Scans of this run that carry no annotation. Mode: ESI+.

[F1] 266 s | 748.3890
180.0994/999
181.1042/112
303.1650/39
305.1820/140
444.2109/88

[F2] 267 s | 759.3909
315.2272/737
357.2417/527
369.2053/323
375.2527/999
385.2320/346
387.2127/657
403.2457/463
445.2581/703
446.2602/305
481.2777/603

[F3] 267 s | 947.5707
361.2731/317
375.2518/393
387.2177/274
431.2791/281
445.2583/409
447.2719/450
467.3000/999
468.3050/299
481.2805/929
482.2830/266

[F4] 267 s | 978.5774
375.2493/105
387.2119/46
405.2209/51
445.2545/138
463.2656/42
481.2747/999
482.2779/294
483.2836/62
498.3028/188
503.2556/114

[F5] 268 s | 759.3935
275.1011/370
315.2300/631
369.2073/424
375.2528/999
385.2398/534
387.2146/815
403.2487/445
409.2363/316
445.2599/775
481.2769/792

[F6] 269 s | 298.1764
126.0922/165
149.0580/999
150.0611/206
166.0857/580
180.0998/247
261.1130/467
262.1143/190
272.1452/174
279.1189/345
285.1566/614

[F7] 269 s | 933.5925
301.2531/103
361.2716/485
362.2784/109
373.2363/279
391.2444/224
413.2678/102
431.2780/365
432.2841/88
467.2990/999
468.3026/306

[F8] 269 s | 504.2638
110.0728/132
138.0895/249
165.0853/123
166.0854/182
180.1044/177
213.1663/155
303.1698/203
373.2350/123
502.2549/226
504.2663/999

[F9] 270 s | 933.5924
233.1473/103
301.2480/143
355.2218/119
361.2734/420
373.2333/240
391.2469/183
431.2758/264
432.2825/147
467.2990/999
468.2997/358

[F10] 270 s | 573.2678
130.0646/890
131.0685/156
180.1002/98
261.1100/99
317.1104/423
319.1256/245
408.1893/98
426.2066/274
444.2104/999
445.2130/305

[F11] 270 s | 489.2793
126.0954/79
137.0562/127
161.1268/105
166.0892/166
169.0996/81
180.0986/433
187.1430/97
357.6896/75
442.1059/80
489.2796/999

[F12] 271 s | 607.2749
180.1000/999
301.1540/216
303.1693/248
329.1109/85
465.1772/92
529.2264/76
589.2631/387
590.2722/143
605.2872/85
607.2747/761

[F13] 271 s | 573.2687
130.0643/941
131.0680/127
166.0843/64
301.1151/72
317.1115/387
318.1115/79
319.1280/195
426.1983/293
444.2108/999
445.2133/242

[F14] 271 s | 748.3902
180.0996/999
181.1028/109
303.1655/45
305.1832/153
444.2086/84

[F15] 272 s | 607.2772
166.0857/154
180.1004/999
181.1010/160
301.1500/285
303.1667/190
358.1694/183
482.2261/185
483.2272/132
589.1354/146
607.2767/420

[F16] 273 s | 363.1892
126.0975/42
129.0687/33
150.0910/187
160.0743/37
178.0848/999
179.0877/139
192.0948/46
196.0959/53
220.0970/348
238.1074/62

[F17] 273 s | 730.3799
180.0617/105
180.0986/454
316.1172/109
455.2086/106
479.1936/127
480.2045/186
605.2921/655
606.2902/312
728.3815/129
730.3751/999

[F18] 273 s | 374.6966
166.0891/52
180.1013/999
181.1045/162
241.0932/59
259.1085/43
273.1187/72
299.0944/51
301.1185/60
302.1244/49
317.1115/81

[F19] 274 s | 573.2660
130.0638/862
180.0981/123
299.0984/99
305.1106/61
317.1109/999
318.1147/229
319.1223/118
426.1965/205
444.2091/405
445.2155/135

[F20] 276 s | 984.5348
463.2765/35
481.2746/108
482.2795/108
483.2798/50
503.2577/999
504.2600/315
505.2624/82
984.5309/36

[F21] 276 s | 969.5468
450.2918/93
463.2647/127
467.2981/116
468.2982/86
481.2727/263
482.2794/236
489.2812/356
492.2045/232
503.2542/999
504.2574/169

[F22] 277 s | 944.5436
413.2626/100
431.2794/103
445.2554/263
449.2843/485
463.2653/999
464.2701/379
467.2968/890
468.3001/136
481.2754/678
482.2799/186

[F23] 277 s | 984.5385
463.2666/47
481.2820/104
482.2845/108
483.2835/75
503.2595/999
504.2629/300
505.2706/75

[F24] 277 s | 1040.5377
130.0623/116
444.2100/603
445.2105/166
445.2516/91
481.2712/161
561.2538/134
573.2695/316
574.2687/104
1038.5072/328
1040.5292/999

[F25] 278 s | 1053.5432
130.0644/144
444.2120/999
445.2146/232
446.2173/68
481.2829/94
482.2841/86
571.2476/76
573.2639/615
574.2739/209
575.2716/86

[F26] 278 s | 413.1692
219.0720/42
265.0551/53
333.1579/80
351.1708/58
377.1469/999
378.1483/262
395.1594/908
396.1622/187
397.1633/57
413.1735/75

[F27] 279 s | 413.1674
209.0706/39
265.0559/75
305.1613/44
333.1583/128
334.1600/52
351.1718/94
377.1459/999
378.1487/274
395.1579/769
396.1614/202

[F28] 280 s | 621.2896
166.0856/60
180.1010/274
311.1011/233
312.1032/74
328.1678/80
329.1105/999
330.1165/146
494.1857/115
619.2805/88
621.2904/226

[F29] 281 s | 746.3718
180.0996/370
275.1760/203
293.1876/69
454.1924/251
468.2438/231
593.3306/277
594.3356/155
728.3607/128
744.3477/102
746.3690/999

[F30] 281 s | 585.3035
130.0654/75
168.1047/79
180.1003/107
203.0688/87
301.1048/73
301.1499/106
459.2130/97
460.2143/261
461.2234/213
585.3002/999

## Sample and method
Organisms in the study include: Homo sapiens, Bacteria
MS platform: Orbitrap Fusion
Preparation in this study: Fecal samples; TMT MS3 quantitative proteomics on Orbitrap Fusion; metabolomics by LC-MS/MS on Bruker Maxis qTOF.
Title: UC Severity Multiomics MSV000082094
